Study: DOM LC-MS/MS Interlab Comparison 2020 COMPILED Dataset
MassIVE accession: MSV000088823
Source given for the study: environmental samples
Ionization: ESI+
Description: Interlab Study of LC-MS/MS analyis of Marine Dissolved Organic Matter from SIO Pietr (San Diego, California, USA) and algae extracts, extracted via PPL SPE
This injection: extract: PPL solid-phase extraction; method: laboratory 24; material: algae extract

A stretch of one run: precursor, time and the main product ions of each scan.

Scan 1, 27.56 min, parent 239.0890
[239.090, 100]|[103.083, 7]|[61.061, 6]|[60.062, 6]

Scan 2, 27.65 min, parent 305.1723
[305.173, 100]|[241.178, 5]|[67.004, 4]

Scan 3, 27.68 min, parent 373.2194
[373.219, 100]|[170.014, 4]|[135.954, 3]|[227.023, 3]|[71.048, 3]|[59.900, 3]

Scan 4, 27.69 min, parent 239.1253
[215.782, 100]|[239.126, 79]|[157.883, 15]

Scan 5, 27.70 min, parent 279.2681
[149.023, 100]|[217.050, 14]|[57.070, 6]|[279.268, 5]|[167.034, 4]

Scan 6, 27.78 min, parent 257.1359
[257.136, 100]|[215.052, 16]|[215.065, 14]|[215.256, 4]|[141.009, 4]|[170.062, 3]|[138.843, 3]

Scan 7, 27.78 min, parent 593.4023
[593.403, 100]|[215.072, 26]|[215.086, 24]|[281.136, 14]|[307.995, 7]|[258.793, 7]|[209.015, 6]|[488.303, 6]|[94.963, 6]|[56.053, 6]

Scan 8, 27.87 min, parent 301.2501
[301.250, 100]|[255.156, 98]|[290.357, 61]|[158.964, 59]|[219.190, 57]|[227.890, 57]|[234.778, 57]

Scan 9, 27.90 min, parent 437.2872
[437.287, 100]|[217.067, 27]|[377.266, 12]|[234.825, 7]|[213.123, 6]|[112.154, 6]

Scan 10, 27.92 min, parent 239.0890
[239.090, 100]|[219.081, 11]|[219.091, 11]|[114.000, 8]|[75.101, 6]|[69.048, 6]

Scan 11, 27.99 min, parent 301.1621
[301.162, 100]|[137.878, 6]|[129.923, 6]|[107.986, 5]|[231.832, 5]

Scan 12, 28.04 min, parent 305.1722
[305.173, 100]|[216.058, 19]|[216.071, 10]|[117.070, 6]|[169.953, 5]|[175.837, 5]|[276.760, 5]|[130.877, 5]|[112.894, 4]

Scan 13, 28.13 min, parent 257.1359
[257.136, 100]|[116.867, 4]|[92.889, 3]

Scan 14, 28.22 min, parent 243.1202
[243.121, 100]|[110.025, 5]|[178.990, 5]|[204.044, 5]|[60.910, 4]|[57.000, 4]|[89.923, 4]|[174.828, 4]

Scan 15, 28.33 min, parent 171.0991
[171.099, 100]|[154.087, 13]|[89.071, 11]|[72.045, 9]|[153.102, 6]|[111.903, 6]|[95.943, 5]

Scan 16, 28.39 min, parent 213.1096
[213.110, 100]|[132.909, 7]|[137.991, 7]|[57.078, 7]

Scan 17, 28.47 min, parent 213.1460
[213.146, 100]|[188.002, 3]|[91.894, 3]|[61.960, 2]|[56.012, 2]

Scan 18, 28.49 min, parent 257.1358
[257.136, 100]|[215.931, 20]|[231.014, 4]|[227.939, 3]|[189.164, 3]

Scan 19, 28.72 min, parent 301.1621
[301.162, 100]|[201.163, 7]|[138.155, 7]|[227.753, 6]|[255.157, 6]|[63.923, 6]

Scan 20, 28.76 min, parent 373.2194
[373.219, 100]|[215.793, 11]|[215.781, 5]|[95.862, 3]|[177.197, 3]|[150.050, 3]|[152.929, 3]|[63.027, 3]|[51.998, 2]

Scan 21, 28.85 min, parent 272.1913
[272.191, 100]|[80.085, 5]|[109.884, 5]|[163.941, 5]|[123.050, 4]|[80.082, 4]|[79.892, 4]

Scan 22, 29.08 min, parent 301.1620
[301.162, 100]|[219.916, 10]|[164.191, 6]|[142.103, 5]|[125.861, 5]

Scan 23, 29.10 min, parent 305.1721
[305.173, 100]|[137.998, 6]|[261.281, 6]|[176.212, 6]|[75.926, 5]|[56.900, 5]|[65.902, 4]

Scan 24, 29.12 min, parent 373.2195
[373.219, 100]|[215.785, 15]|[149.853, 3]|[88.066, 3]|[53.967, 3]|[61.981, 3]

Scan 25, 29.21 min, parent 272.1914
[272.191, 100]|[215.097, 34]|[235.885, 6]|[197.092, 5]|[235.076, 5]|[73.874, 5]|[107.852, 5]|[106.070, 4]|[50.980, 4]

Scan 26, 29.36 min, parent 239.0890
[239.090, 100]|[219.081, 16]|[147.045, 8]|[176.109, 7]|[199.020, 7]|[102.891, 7]

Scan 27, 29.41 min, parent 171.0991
[171.099, 100]|[89.071, 6]|[153.091, 5]|[154.086, 4]|[125.096, 4]|[134.938, 4]|[71.049, 3]|[153.127, 3]|[111.081, 3]|[109.101, 3]

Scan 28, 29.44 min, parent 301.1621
[301.162, 100]|[219.922, 10]|[147.899, 6]|[244.743, 6]|[123.832, 6]

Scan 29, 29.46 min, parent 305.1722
[305.173, 100]|[263.859, 7]|[90.959, 6]|[100.859, 6]

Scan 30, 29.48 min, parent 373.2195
[373.220, 100]|[217.830, 11]|[245.152, 4]|[123.957, 4]|[79.049, 3]|[55.032, 3]

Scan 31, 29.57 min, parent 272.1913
[272.191, 100]|[219.134, 11]|[266.034, 5]|[168.056, 5]|[157.054, 5]|[183.799, 4]|[66.073, 4]|[123.086, 4]|[51.072, 4]

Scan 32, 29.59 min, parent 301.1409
[301.141, 100]|[274.880, 10]

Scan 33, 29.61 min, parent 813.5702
[813.571, 100]|[497.308, 14]|[304.179, 8]|[189.821, 6]|[94.089, 5]|[399.013, 5]|[372.000, 5]|[129.042, 5]|[73.910, 5]|[153.889, 5]

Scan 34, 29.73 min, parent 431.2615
[431.262, 100]|[217.057, 30]|[304.179, 9]|[238.112, 7]|[256.231, 7]|[103.052, 7]|[409.395, 6]|[200.997, 6]|[124.982, 6]|[112.130, 6]

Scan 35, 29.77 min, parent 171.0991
[171.099, 100]|[153.091, 7]|[107.086, 6]|[89.071, 6]|[69.070, 6]|[83.086, 4]|[111.044, 4]|[125.096, 4]|[127.011, 3]|[114.969, 3]

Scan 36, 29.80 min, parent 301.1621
[301.162, 100]|[96.986, 6]|[170.004, 6]|[141.826, 6]|[106.039, 6]|[166.215, 6]|[61.955, 5]

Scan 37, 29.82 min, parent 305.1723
[305.173, 100]|[216.066, 35]|[176.966, 9]|[197.805, 6]

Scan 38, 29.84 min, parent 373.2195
[373.220, 100]|[217.826, 15]|[318.684, 4]|[136.818, 4]|[358.841, 4]|[82.904, 3]|[264.197, 3]|[129.052, 3]|[63.021, 3]

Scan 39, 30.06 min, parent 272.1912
[272.191, 100]|[103.075, 15]|[57.070, 10]|[117.091, 8]|[69.070, 8]|[118.040, 7]|[118.094, 7]|[80.065, 6]|[97.922, 6]|[72.089, 6]

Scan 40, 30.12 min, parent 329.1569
[329.157, 100]|[229.105, 92]|[98.984, 60]|[221.002, 28]|[88.884, 20]|[101.016, 19]|[235.950, 19]|[155.012, 18]|[74.923, 16]|[54.898, 14]

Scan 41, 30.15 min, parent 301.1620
[301.162, 100]|[216.261, 26]|[255.157, 8]|[143.954, 6]|[189.145, 5]|[190.211, 5]|[274.798, 5]|[215.253, 5]|[56.930, 4]|[56.953, 4]

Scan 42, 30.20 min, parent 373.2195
[373.220, 100]|[235.908, 4]|[61.986, 3]|[79.097, 3]

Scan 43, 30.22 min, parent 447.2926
[447.293, 100]|[217.996, 14]|[217.984, 10]|[149.023, 5]|[216.216, 5]|[95.883, 5]|[57.037, 4]

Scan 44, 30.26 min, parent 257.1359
[257.136, 100]|[220.214, 6]|[203.071, 2]|[64.891, 2]|[146.903, 2]

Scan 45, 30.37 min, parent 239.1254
[239.125, 100]|[64.072, 15]|[79.080, 12]|[57.957, 12]

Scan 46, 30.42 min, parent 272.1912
[272.191, 100]|[158.163, 5]|[158.121, 4]|[96.904, 4]

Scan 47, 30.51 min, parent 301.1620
[301.162, 100]|[216.904, 15]|[216.891, 9]|[255.157, 8]|[140.836, 6]|[192.157, 5]|[149.973, 5]|[168.040, 5]|[207.851, 5]|[110.131, 5]

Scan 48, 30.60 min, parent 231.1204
[231.121, 100]|[139.112, 12]|[217.144, 11]|[126.081, 7]|[96.942, 6]|[52.967, 6]|[142.003, 6]|[69.990, 6]|[189.856, 6]|[81.053, 5]

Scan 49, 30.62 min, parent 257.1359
[257.136, 100]|[220.219, 6]|[211.222, 3]|[185.885, 3]|[110.046, 3]|[65.056, 2]

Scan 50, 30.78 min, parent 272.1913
[272.191, 100]|[219.088, 16]|[113.128, 6]|[64.029, 6]

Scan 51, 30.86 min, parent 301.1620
[301.162, 100]|[217.019, 24]|[255.157, 10]|[285.161, 5]|[258.946, 5]|[216.106, 5]|[88.035, 5]|[55.036, 4]|[243.843, 4]

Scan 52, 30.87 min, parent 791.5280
[791.528, 100]|[535.287, 12]|[497.309, 10]|[403.269, 7]|[723.423, 7]|[249.266, 7]|[543.680, 6]|[62.988, 6]|[744.802, 6]|[185.015, 6]

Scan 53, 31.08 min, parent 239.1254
[239.126, 100]|[157.055, 22]|[164.975, 20]|[233.220, 19]|[94.938, 16]|[53.990, 13]

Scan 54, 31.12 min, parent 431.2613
[431.261, 100]|[309.039, 6]|[311.901, 6]|[296.314, 6]|[94.095, 6]

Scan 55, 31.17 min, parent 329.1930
[329.193, 100]|[229.105, 31]|[98.984, 26]|[218.026, 26]|[174.992, 13]|[159.190, 8]|[136.081, 7]|[120.888, 7]

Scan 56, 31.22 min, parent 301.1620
[301.162, 100]|[219.150, 10]|[219.139, 5]|[264.281, 5]|[83.926, 5]|[59.015, 5]|[62.962, 4]

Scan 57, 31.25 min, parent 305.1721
[305.172, 100]|[216.067, 31]|[287.231, 6]|[240.054, 6]|[128.893, 5]|[189.870, 5]|[198.167, 5]

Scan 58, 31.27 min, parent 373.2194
[373.220, 100]|[217.996, 12]|[248.095, 5]|[124.865, 4]|[287.292, 4]|[228.758, 4]|[342.002, 4]|[84.893, 4]|[130.991, 3]

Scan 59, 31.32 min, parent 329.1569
[329.157, 100]|[229.105, 87]|[98.984, 82]|[260.307, 23]|[156.011, 18]|[167.088, 18]|[108.944, 18]|[56.012, 17]|[79.928, 16]|[55.069, 14]

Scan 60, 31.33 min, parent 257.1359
[257.136, 100]|[220.222, 7]|[169.813, 4]|[222.036, 4]|[128.054, 4]|[154.032, 4]|[67.014, 3]|[119.912, 3]

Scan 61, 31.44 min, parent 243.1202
[243.121, 100]|[167.974, 5]|[90.124, 5]|[105.942, 5]|[149.939, 5]|[85.877, 5]|[102.904, 4]|[65.079, 4]

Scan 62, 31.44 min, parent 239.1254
[239.125, 100]|[215.856, 15]|[223.945, 14]|[123.081, 13]|[52.898, 12]

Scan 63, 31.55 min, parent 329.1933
[329.194, 100]|[98.984, 25]|[229.105, 23]|[174.992, 10]|[78.906, 7]|[253.183, 7]|[304.157, 7]|[277.099, 6]|[315.850, 6]|[165.068, 6]

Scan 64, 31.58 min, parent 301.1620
[301.162, 100]|[219.145, 16]|[255.157, 10]|[202.151, 7]|[133.868, 7]|[195.011, 6]|[181.788, 6]|[73.061, 6]|[121.079, 6]|[118.841, 5]

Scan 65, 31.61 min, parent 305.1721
[305.173, 100]|[218.069, 18]|[57.969, 6]|[223.189, 5]|[216.193, 5]|[226.038, 5]

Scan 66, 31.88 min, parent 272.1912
[272.192, 100]|[199.102, 6]|[259.105, 6]|[204.807, 5]|[90.127, 5]|[52.073, 4]

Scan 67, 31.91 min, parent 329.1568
[98.984, 100]|[329.157, 77]|[229.105, 65]|[321.216, 20]|[215.959, 17]|[103.987, 17]|[106.087, 16]|[62.006, 16]|[254.755, 16]

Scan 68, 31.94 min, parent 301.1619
[301.162, 100]|[219.147, 9]|[255.157, 6]|[92.991, 5]|[253.178, 5]

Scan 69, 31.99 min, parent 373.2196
[373.220, 100]|[217.993, 12]|[126.882, 5]|[278.925, 5]|[304.160, 5]|[351.678, 4]|[256.129, 4]|[256.244, 4]|[69.101, 3]

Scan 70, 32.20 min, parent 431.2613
[431.261, 100]|[218.087, 25]|[218.099, 10]|[225.156, 7]|[102.041, 7]|[58.071, 5]|[59.030, 5]

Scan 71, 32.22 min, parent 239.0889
[239.090, 100]|[110.880, 7]|[69.927, 7]|[196.797, 7]|[119.920, 6]|[144.927, 6]|[167.850, 6]|[97.046, 6]|[126.044, 6]

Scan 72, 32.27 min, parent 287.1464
[287.147, 100]|[111.117, 12]|[103.941, 8]|[128.995, 8]|[129.870, 7]|[94.045, 7]

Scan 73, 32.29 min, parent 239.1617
[215.821, 100]|[239.162, 69]|[215.834, 43]|[89.060, 26]|[55.891, 25]|[212.861, 24]|[109.030, 22]|[54.020, 22]|[62.943, 20]|[73.881, 20]

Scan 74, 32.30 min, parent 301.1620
[301.162, 100]|[206.122, 6]|[150.858, 5]|[98.977, 5]|[58.992, 5]|[275.248, 5]|[96.073, 5]|[51.041, 5]|[76.031, 5]

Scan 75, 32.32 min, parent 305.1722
[305.173, 100]|[219.169, 11]|[219.159, 9]|[170.011, 9]|[156.031, 6]|[248.168, 6]|[112.033, 6]|[137.877, 6]|[61.011, 6]|[137.851, 6]

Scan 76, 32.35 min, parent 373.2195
[373.219, 100]|[217.991, 14]|[368.359, 4]|[225.166, 3]|[128.037, 3]|[113.847, 3]|[50.935, 3]

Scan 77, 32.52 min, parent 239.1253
[239.126, 100]|[195.243, 19]|[163.201, 18]|[59.916, 16]|[67.893, 15]|[88.875, 15]|[59.007, 15]

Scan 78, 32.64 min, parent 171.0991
[171.099, 100]|[125.096, 6]|[111.080, 6]|[153.091, 6]|[69.070, 4]|[95.086, 4]|[89.071, 4]|[83.086, 4]|[127.999, 3]|[152.828, 3]

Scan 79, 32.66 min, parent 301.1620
[301.162, 100]|[226.936, 7]|[255.158, 7]|[184.969, 5]

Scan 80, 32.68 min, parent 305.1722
[305.173, 100]|[218.197, 13]|[138.844, 7]|[74.030, 7]|[263.304, 7]|[221.861, 7]|[217.991, 6]|[64.886, 5]

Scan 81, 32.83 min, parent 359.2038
[359.204, 100]|[313.199, 9]|[151.043, 8]|[55.927, 7]|[63.920, 7]|[101.014, 7]|[348.146, 6]|[348.230, 6]|[150.110, 6]

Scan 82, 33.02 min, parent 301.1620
[301.162, 100]|[255.158, 6]|[248.008, 5]|[134.920, 5]|[216.260, 5]|[132.058, 4]

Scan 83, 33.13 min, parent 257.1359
[257.136, 100]|[220.221, 8]|[210.045, 4]|[89.946, 4]|[66.086, 4]|[150.076, 4]|[59.048, 3]

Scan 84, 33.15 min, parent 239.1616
[239.162, 100]|[83.926, 25]|[76.954, 22]|[57.074, 21]

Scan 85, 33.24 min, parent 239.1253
[239.126, 100]|[217.966, 98]|[168.913, 31]|[127.144, 30]|[212.230, 28]|[221.917, 28]|[233.900, 27]|[60.920, 26]|[84.103, 24]

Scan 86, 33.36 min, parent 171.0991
[171.099, 100]|[107.085, 4]|[93.070, 4]|[154.086, 4]|[100.941, 4]|[149.863, 3]|[111.081, 3]|[153.091, 3]|[100.912, 3]|[143.930, 3]

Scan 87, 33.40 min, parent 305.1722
[305.173, 100]|[215.823, 26]|[82.045, 5]|[245.759, 5]

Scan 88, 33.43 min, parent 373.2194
[373.219, 100]|[217.991, 16]|[297.023, 4]|[81.116, 4]|[231.162, 4]|[91.061, 4]|[339.007, 4]|[54.936, 3]

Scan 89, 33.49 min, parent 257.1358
[257.136, 100]|[220.219, 5]|[126.893, 4]|[204.005, 3]|[174.897, 3]|[224.811, 3]|[58.909, 3]|[57.942, 2]

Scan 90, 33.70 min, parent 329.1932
[329.193, 100]|[229.105, 29]|[98.984, 18]|[278.873, 7]|[310.296, 7]|[232.117, 7]|[134.097, 6]

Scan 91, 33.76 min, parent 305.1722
[305.173, 100]|[215.834, 26]|[190.889, 8]|[260.892, 8]|[52.897, 6]

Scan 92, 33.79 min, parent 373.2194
[373.219, 100]|[217.983, 11]|[254.998, 4]|[140.865, 4]|[132.088, 4]|[219.952, 4]|[290.104, 3]|[154.024, 3]|[59.002, 3]

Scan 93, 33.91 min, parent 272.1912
[272.191, 100]|[215.904, 28]|[215.892, 14]|[109.143, 7]|[266.832, 7]|[170.018, 7]|[101.993, 7]|[80.894, 6]|[124.849, 6]|[54.000, 5]

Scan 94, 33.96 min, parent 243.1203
[243.121, 100]|[231.900, 6]|[238.777, 5]|[193.046, 5]|[114.997, 5]|[219.995, 5]|[112.020, 5]|[135.839, 5]

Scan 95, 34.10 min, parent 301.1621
[301.162, 100]|[217.192, 14]|[122.089, 6]|[248.908, 5]|[74.021, 5]|[180.999, 5]|[69.042, 5]|[95.959, 4]

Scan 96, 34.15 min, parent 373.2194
[373.220, 100]|[217.996, 14]|[304.160, 5]|[229.204, 4]|[291.304, 4]|[78.075, 4]|[364.235, 4]|[190.066, 4]|[61.979, 3]|[52.989, 3]

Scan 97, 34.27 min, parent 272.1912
[272.191, 100]|[161.111, 2]|[155.938, 2]|[64.940, 2]

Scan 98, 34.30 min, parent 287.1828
[287.183, 100]|[217.040, 17]|[111.117, 12]|[217.053, 10]|[69.070, 9]|[229.105, 6]|[202.178, 6]|[59.016, 6]|[63.000, 6]|[130.057, 6]

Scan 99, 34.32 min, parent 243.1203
[243.121, 100]|[234.295, 4]|[190.009, 4]|[68.952, 3]

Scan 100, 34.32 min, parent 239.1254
[239.125, 100]|[221.090, 22]|[119.019, 16]|[232.775, 15]
